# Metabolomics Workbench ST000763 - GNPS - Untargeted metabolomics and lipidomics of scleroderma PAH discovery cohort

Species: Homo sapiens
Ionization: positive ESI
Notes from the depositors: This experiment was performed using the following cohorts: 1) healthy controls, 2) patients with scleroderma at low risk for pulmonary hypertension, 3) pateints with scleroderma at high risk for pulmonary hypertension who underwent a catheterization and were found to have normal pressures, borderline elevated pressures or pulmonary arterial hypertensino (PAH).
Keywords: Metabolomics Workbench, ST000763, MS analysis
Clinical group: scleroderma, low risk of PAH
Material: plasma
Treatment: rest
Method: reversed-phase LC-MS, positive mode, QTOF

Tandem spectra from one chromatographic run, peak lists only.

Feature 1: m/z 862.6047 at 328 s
m/z	Abundance
184.073	1125
602.520	395
775.565	391
777.523	269
804.552	10000
862.595	1956

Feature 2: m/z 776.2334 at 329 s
m/z	Abundance
184.074	2451
281.052	1367
341.018	1005
355.068	4049
371.102	3865
429.086	1340
445.122	2071
503.108	1108
593.456	2943
717.450	3995
730.553	776
741.194	1187
754.529	848
776.231	10000

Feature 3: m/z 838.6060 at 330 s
m/z	Abundance
184.073	1137
753.523	359
780.553	10000
838.604	2250

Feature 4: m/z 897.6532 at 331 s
m/z	Abundance
184.073	2014
507.267	2305
538.515	3879
556.534	5298
582.267	1264
752.502	2669
753.530	3083
755.538	2880
798.561	2398
837.531	10000
853.552	4010
866.508	1322
880.599	1481
880.638	8883

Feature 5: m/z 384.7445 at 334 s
m/z	Abundance
86.096	401
267.163	706
319.195	10000

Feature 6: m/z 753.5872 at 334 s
m/z	Abundance
146.983	1063
184.074	2594
547.468	393
548.474	1929
569.454	1160
570.457	7871
693.445	1002
694.449	10000

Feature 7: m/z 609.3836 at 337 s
m/z	Abundance
59.063	1368
609.382	10000

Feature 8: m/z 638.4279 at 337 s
m/z	Abundance
88.114	361
271.208	291
279.114	360
335.177	515
453.121	608
509.178	2224
565.247	1290
621.311	10000
638.432	1930

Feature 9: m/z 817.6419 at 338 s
m/z	Abundance
184.072	2600
217.158	344
219.172	791
364.183	252
526.288	218
576.273	485
632.327	238
688.387	423
718.535	690
730.533	10000
744.458	609
758.557	299
759.561	3081

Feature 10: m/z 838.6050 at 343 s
m/z	Abundance
184.073	1181
578.524	331
780.553	10000
838.605	2262

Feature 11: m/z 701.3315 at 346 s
m/z	Abundance
184.072	10000
683.564	584

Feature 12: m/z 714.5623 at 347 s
m/z	Abundance
184.073	3765
502.496	224
542.492	2035
573.487	5015
666.482	3501
703.574	10000
704.567	236

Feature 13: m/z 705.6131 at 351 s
m/z	Abundance
125.000	401
184.073	10000
185.076	4365
186.078	1997
687.569	665
703.328	230

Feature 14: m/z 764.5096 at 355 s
m/z	Abundance
184.074	3092
337.275	620
579.531	456
623.504	7177
706.538	10000

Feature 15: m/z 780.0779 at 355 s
m/z	Abundance
124.998	360
184.074	10000
185.077	727
502.330	478
574.490	358
596.473	2081
597.469	563
720.455	856
720.481	551
721.478	431

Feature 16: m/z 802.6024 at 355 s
m/z	Abundance
184.073	1698
219.175	1530
220.178	702
603.539	219
619.469	1092
743.461	1002
744.551	10000
785.517	273

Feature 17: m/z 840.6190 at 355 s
m/z	Abundance
184.074	1233
782.568	10000
840.617	2161

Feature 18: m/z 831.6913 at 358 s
m/z	Abundance
184.074	3562
185.076	213
627.538	87
648.501	84
730.585	90
732.553	1082
744.557	269
763.475	95
772.495	90
773.564	106
831.690	10000

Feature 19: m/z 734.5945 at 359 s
m/z	Abundance
125.001	328
184.073	10000
185.076	4167
186.078	1842
732.213	308

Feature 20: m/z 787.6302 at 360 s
m/z	Abundance
184.073	7138
185.077	1285
186.075	578
571.470	340
602.519	436
668.482	276
727.572	1706
728.488	665
729.585	10000
733.560	385
782.549	298
782.586	1193
785.040	299

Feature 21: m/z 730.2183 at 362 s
m/z	Abundance
125.000	341
184.073	10000
185.075	868
705.588	455
727.571	741

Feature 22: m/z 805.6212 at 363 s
m/z	Abundance
125.003	52
184.073	2505
185.075	63
604.520	55
621.487	77
622.469	83
622.495	206
706.557	61
732.553	320
746.471	334
782.566	173
787.619	98
805.618	10000

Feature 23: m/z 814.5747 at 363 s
m/z	Abundance
184.073	1641
342.311	328
627.531	667
628.538	1141
629.539	5462
673.526	693
756.544	212
779.541	325
806.567	10000

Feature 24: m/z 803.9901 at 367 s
m/z	Abundance
125.001	604
146.985	379
184.074	10000
185.077	1271
621.474	1337
621.495	1381
745.476	3183
758.546	517
782.563	7804
783.573	8305
784.559	2690
784.599	350
785.596	351
801.039	266

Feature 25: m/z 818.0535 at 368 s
m/z	Abundance
184.072	2871
185.074	447
219.173	234
717.603	528
758.550	326
758.564	941
758.595	362
759.571	10000
760.552	834
760.577	218
760.595	544
782.580	221
784.599	442
800.581	223

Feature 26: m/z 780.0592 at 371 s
m/z	Abundance
184.073	4902
185.076	599
597.487	627
721.482	770
758.568	6802
759.572	10000
760.573	3630
780.055	258

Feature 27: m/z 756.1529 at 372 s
m/z	Abundance
125.003	414
184.073	10000
185.079	629
754.164	290

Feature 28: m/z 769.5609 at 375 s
m/z	Abundance
184.073	3803
185.076	359
502.330	203
575.505	317
579.532	327
580.534	3109
597.484	1205
721.476	1501
752.555	222
758.565	10000
759.569	823
760.563	258
761.573	219

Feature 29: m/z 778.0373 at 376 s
m/z	Abundance
184.074	408
478.327	913
479.324	385
502.326	1235
503.331	463
575.494	223
576.502	323
637.915	170
649.425	212
649.917	492
737.444	257
738.450	203
758.564	188
778.040	10000

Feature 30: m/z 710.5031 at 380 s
m/z	Abundance
121.099	151
133.102	114
252.267	136
265.250	349
269.221	239
330.282	124
347.261	159
350.247	1934
361.274	3809
364.261	245
484.275	463
569.490	875
692.507	225
710.509	10000

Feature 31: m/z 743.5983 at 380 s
m/z	Abundance
184.073	3679
599.496	98
600.503	345
601.508	279
602.512	1742
725.582	100
743.601	10000

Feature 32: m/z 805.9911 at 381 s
m/z	Abundance
146.979	519
184.073	10000
185.073	388
622.494	936
623.494	2369
746.471	536
747.496	5068
747.575	1758
780.538	399
784.574	3115
784.605	1522
785.587	7500
786.583	2217
804.002	304

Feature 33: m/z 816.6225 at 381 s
m/z	Abundance
184.073	1998
576.506	715
631.552	228
675.536	1421
717.517	737
758.566	10000
781.565	249

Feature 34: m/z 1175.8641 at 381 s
m/z	Abundance
184.072	1267
758.555	1438
758.580	839
759.571	2542
781.553	1678
782.577	1420
784.582	10000
785.582	4868
786.584	2505
787.613	1140
806.571	3262
807.582	1970
808.586	2837
1175.855	2676

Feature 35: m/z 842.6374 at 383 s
m/z	Abundance
184.073	1318
784.583	10000
842.630	2822

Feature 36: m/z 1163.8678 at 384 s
m/z	Abundance
184.073	1055
758.570	5464
759.565	2001
784.582	10000
785.583	5264
1163.875	250

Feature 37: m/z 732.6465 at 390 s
m/z	Abundance
125.001	519
184.073	10000
185.076	3232
714.596	887
730.267	345

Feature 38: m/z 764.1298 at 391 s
m/z	Abundance
146.982	604
184.074	1952
185.079	928
559.502	621
579.533	10000
581.491	548
623.509	1431
705.479	7086
732.583	639
734.532	853
735.586	711
736.576	712
742.589	1132
743.574	644

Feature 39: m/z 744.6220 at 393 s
m/z	Abundance
125.000	368
184.073	10000
185.076	3512
186.078	1474
503.331	285
504.335	253
564.533	219
603.524	1267
726.581	607
742.205	425

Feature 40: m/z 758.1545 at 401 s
m/z	Abundance
125.000	242
184.073	10000
185.077	230

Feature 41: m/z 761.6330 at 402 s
m/z	Abundance
86.098	403
125.000	980
184.073	10000
184.961	312
185.075	4137
496.339	258
497.342	362
578.520	235
759.157	1322

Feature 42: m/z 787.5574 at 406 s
m/z	Abundance
86.098	269
125.001	728
184.073	10000
185.076	3825
785.088	936

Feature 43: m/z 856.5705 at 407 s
m/z	Abundance
184.075	3201
186.083	473
673.523	2971
757.575	1146
757.616	860
769.517	1155
797.508	5488
811.572	889
811.599	1483
834.594	2106
856.581	10000

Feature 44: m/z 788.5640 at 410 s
m/z	Abundance
86.098	259
125.000	664
184.072	10000
185.075	5197
186.077	2641
786.084	993

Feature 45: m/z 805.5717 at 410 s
m/z	Abundance
184.073	480
185.075	125
502.328	1187
506.297	122
506.359	1003
603.528	421
663.440	338
664.263	171
665.450	105
718.579	207
765.482	240
786.590	270
788.615	259
805.569	10000

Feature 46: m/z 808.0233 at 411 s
m/z	Abundance
184.073	6816
185.075	547
625.499	614
625.513	596
749.507	2532
786.596	10000
787.601	8818
788.604	3777

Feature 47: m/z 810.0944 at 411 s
m/z	Abundance
124.999	242
184.073	10000
626.518	283
750.509	294

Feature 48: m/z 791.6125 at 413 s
m/z	Abundance
184.072	752
185.077	400
186.077	448
187.080	143
605.551	183
606.550	1351
629.595	120
650.524	339
748.490	95
748.514	86
774.583	119
774.610	95
786.596	158
791.611	10000

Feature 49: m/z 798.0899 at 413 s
m/z	Abundance
125.000	402
184.073	10000
185.076	1296
603.531	280
604.535	240
608.576	270
625.515	1107
626.501	210
626.522	500
749.511	1278
750.516	1122
786.598	8951
787.601	7012
798.087	2275

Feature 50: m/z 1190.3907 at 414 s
m/z	Abundance
184.073	681
625.512	537
749.484	344
749.513	353
774.606	206
783.540	276
786.598	9272
787.603	1126
800.612	219
808.579	10000
809.591	624
810.599	281

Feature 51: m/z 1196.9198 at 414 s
m/z	Abundance
184.072	591
768.551	351
786.600	10000
787.600	5693
788.581	356
808.559	200
809.559	420
1196.928	438

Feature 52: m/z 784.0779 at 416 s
m/z	Abundance
125.002	232
184.073	10000
185.077	934
628.533	467
758.580	259
759.573	235
780.547	674
781.555	203
784.086	368

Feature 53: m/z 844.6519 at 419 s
m/z	Abundance
184.072	1517
604.535	402
659.594	274
745.561	502
786.597	10000

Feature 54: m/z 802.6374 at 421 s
m/z	Abundance
184.073	1450
185.076	270
186.078	94
361.274	101
442.305	98
520.334	65
661.559	130
744.589	1963
770.594	85
774.604	135
775.604	88
792.605	111
800.075	68
802.626	10000

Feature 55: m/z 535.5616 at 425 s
m/z	Abundance
252.268	944
253.271	991
264.269	9474
265.272	10000
270.278	202
282.278	1356
283.281	1451
505.516	686
517.515	2621
533.822	201

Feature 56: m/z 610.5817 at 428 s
m/z	Abundance
59.063	1306
264.266	138
311.260	115
312.262	547
313.265	254
338.284	114
339.288	252
369.341	113
534.521	166
575.499	1671
592.554	143
592.582	143
593.511	159
610.587	10000

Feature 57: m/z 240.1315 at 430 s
m/z	Abundance
84.082	371
85.040	2375
127.088	3735
195.125	566
198.083	2566
240.133	10000

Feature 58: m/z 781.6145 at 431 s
m/z	Abundance
184.072	123
598.555	809
601.574	56
612.541	172
638.549	64
639.560	122
639.586	52
640.570	1577
722.544	1379
762.604	82
763.627	57
774.542	61
779.117	58
781.607	10000

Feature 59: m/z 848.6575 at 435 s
m/z	Abundance
184.073	1934
185.076	195
789.615	717
790.619	5195
848.650	10000

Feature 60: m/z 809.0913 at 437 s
m/z	Abundance
184.073	10000
504.343	629
580.538	3395
624.570	1120
625.567	3968
625.595	2405
721.535	752
721.564	1755
748.575	1073
749.562	7436
788.606	1573
789.609	1259
796.619	790
809.083	6158

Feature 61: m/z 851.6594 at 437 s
m/z	Abundance
184.070	2517
185.072	1042
361.273	2537
392.288	2323
611.534	919
668.468	585
748.474	442
752.555	10000
778.581	821
791.496	2182
791.673	436
792.542	528
793.621	828
838.625	487

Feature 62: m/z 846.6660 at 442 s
m/z	Abundance
184.073	1277
788.613	10000

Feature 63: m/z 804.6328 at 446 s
m/z	Abundance
184.073	987
185.074	146
359.254	107
361.272	146
387.288	197
413.301	182
444.325	129
446.336	109
621.477	136
663.568	328
745.476	106
746.605	1031
748.532	99
804.636	10000

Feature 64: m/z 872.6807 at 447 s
m/z	Abundance
184.072	1484
814.629	10000

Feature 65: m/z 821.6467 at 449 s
m/z	Abundance
184.074	105
638.584	1072
762.574	2054
763.601	282
821.645	10000

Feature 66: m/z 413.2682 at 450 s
m/z	Abundance
83.089	143
100.113	941
101.116	417
247.135	246
301.142	1179
413.266	10000

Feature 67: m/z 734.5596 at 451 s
m/z	Abundance
184.074	1691
283.263	81
311.299	114
327.284	73
356.972	69
593.546	3286
609.250	432
669.360	83
734.566	10000

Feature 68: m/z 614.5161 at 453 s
m/z	Abundance
100.112	2252
133.090	141
238.964	189
281.012	563
429.239	190
563.347	290
569.573	219
579.380	918
579.498	147
579.526	404
579.562	147
597.428	298
597.526	224
614.523	10000

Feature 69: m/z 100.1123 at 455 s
m/z	Abundance
53.042	536
55.058	10000
83.088	7061
100.115	6543

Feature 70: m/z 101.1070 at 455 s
m/z	Abundance
54.042	226
54.059	301
55.059	3820
56.061	8074
59.064	3818
60.047	476
60.054	238
83.088	1127
84.091	10000

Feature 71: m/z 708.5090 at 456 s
m/z	Abundance
439.190	333
495.266	2161
551.331	1758
567.552	681
607.389	2783
607.428	313
651.195	405
663.450	5947
667.240	1383
708.509	10000

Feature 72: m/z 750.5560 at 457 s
m/z	Abundance
88.077	215
88.113	1285
125.005	118
184.073	3419
185.079	851
186.078	429
361.287	240
390.272	250
495.275	125
607.387	294
609.525	104
663.424	385
663.448	181
750.546	10000

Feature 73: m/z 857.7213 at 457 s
m/z	Abundance
184.073	2524
758.561	707
799.658	10000
857.709	3867

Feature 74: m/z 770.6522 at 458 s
m/z	Abundance
184.073	3330
236.237	1597
250.249	459
254.243	538
572.574	1939
590.585	3910
608.601	543
629.532	201
711.530	721
711.554	240
752.561	439
752.636	10000

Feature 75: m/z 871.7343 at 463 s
m/z	Abundance
184.073	1660
813.681	10000
871.733	1343

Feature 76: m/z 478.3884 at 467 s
m/z	Abundance
88.077	3865
88.113	10000
337.261	536
371.100	750
371.115	468
373.230	439
395.231	677
409.323	886
418.332	1924
426.320	1138
460.187	731
460.223	417
461.286	836
478.386	6421

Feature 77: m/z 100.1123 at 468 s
m/z	Abundance
53.043	358
55.058	10000
83.088	7388
100.114	6494

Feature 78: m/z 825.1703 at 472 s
m/z	Abundance
184.072	9945
185.074	369
612.598	301
652.601	884
653.599	986
765.600	707
776.591	1685
777.594	1652
795.640	588
811.653	322
812.673	515
813.681	7401
814.684	8315
825.162	10000

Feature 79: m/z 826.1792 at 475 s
m/z	Abundance
184.073	10000
640.592	744
642.604	3188
764.597	1837
765.602	1313
766.592	5860
801.674	766
802.686	1841
814.683	1557
815.679	1166
816.679	1193
821.155	1632
823.657	2628
824.666	5082

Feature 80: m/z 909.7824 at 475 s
m/z	Abundance
184.072	770
264.266	260
630.617	378
792.668	1287
810.586	205
810.677	734
824.660	295
850.658	673
851.668	10000

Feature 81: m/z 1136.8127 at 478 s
m/z	Abundance
614.616	1288
632.634	8843
650.641	430
823.655	1007
824.664	1653
825.663	484
826.654	2401
956.707	1085
956.766	912
974.725	482
974.747	613
1118.785	10000
1119.595	564
1136.828	3337

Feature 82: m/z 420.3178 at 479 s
m/z	Abundance
162.945	1122
184.073	485
222.019	685
264.266	326
281.016	685
284.965	259
309.049	359
310.959	270
312.992	219
313.005	903
325.041	1658
403.146	308
411.316	3381
420.321	10000

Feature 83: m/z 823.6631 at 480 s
m/z	Abundance
640.598	1005
764.591	2190
823.661	10000

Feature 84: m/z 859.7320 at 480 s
m/z	Abundance
184.074	2262
760.591	280
801.682	10000
859.726	2386

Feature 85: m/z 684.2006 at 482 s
m/z	Abundance
147.066	94
207.032	361
221.085	442
266.997	325
281.054	383
295.106	152
324.993	112
341.017	1711
355.067	1115
400.984	352
429.088	2859
474.992	139
489.062	99
684.198	10000

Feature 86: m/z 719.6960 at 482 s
m/z	Abundance
250.253	204
262.253	2355
264.268	299
280.263	310
572.576	212
584.577	829
602.586	10000
620.597	3098
719.702	2234

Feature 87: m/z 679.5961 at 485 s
m/z	Abundance
59.063	2128
381.299	325
382.302	465
407.320	237
408.316	304
461.368	154
462.373	252
518.428	267
574.492	556
580.597	663
581.538	274
581.550	187
603.575	194
679.592	10000

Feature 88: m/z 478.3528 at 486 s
m/z	Abundance
88.078	1969
88.113	10000
371.108	251
478.349	2651

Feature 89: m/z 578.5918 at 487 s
m/z	Abundance
59.057	92
100.113	201
266.283	3254
266.306	131
284.294	406
312.322	1464
518.462	274
520.513	823
560.548	285
560.576	2388
560.600	475
561.345	665
561.504	95
578.586	10000

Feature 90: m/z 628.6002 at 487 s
m/z	Abundance
183.175	244
250.247	176
262.252	1110
264.266	1442
280.261	263
282.275	231
329.283	190
339.297	229
411.345	5078
439.379	2849
593.543	739
598.594	272
610.599	828
628.597	10000

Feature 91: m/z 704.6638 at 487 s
m/z	Abundance
59.063	1133
100.114	108
184.073	2141
185.075	282
419.260	148
462.260	155
589.579	105
605.604	160
628.602	163
672.529	112
704.664	10000
